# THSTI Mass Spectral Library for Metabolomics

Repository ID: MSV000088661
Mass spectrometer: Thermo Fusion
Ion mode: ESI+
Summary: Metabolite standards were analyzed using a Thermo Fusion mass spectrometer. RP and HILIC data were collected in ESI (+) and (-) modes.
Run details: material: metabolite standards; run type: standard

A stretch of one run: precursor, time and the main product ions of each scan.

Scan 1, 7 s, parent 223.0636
52.026:193 85.010:176 118.946:169 132.107:200 132.112:209 209.013:999

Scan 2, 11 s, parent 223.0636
60.459:116 87.778:130 98.444:123 98.447:114 124.797:123 160.941:136 173.518:999 173.527:953 208.982:123 209.013:459

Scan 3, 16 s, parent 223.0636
51.010:423 66.931:506 67.893:500 109.886:409 201.794:466 209.013:999

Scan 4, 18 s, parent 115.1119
53.953:40 89.086:43 90.010:40 90.948:93 91.058:999 92.057:64 95.017:148 96.996:174

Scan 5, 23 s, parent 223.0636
51.050:160 62.026:158 94.887:175 102.034:163 143.875:174 209.014:999

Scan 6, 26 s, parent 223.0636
56.769:172 71.169:178 91.058:176 96.420:155 100.444:180 105.290:184 130.897:179 173.525:999 193.768:181 217.729:192

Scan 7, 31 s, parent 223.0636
84.960:999 91.058:201 94.059:170 101.028:190 135.854:177 209.013:823

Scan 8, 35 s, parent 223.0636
81.075:190 86.897:204 149.024:216 171.934:207 209.013:999

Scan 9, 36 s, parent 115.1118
60.893:44 62.998:46 90.948:90 91.058:999 95.016:187 96.996:81

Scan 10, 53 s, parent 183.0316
88.022:46 88.986:167 89.006:159 90.018:467 91.002:999 104.981:213 106.997:72 113.964:75 118.013:85 118.997:246

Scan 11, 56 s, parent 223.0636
55.968:172 57.025:185 84.045:999 84.942:168 114.091:194 156.920:188 161.167:179 209.013:911

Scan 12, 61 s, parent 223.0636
50.006:182 56.952:215 64.974:182 109.919:203 192.966:220 209.013:999 219.087:230
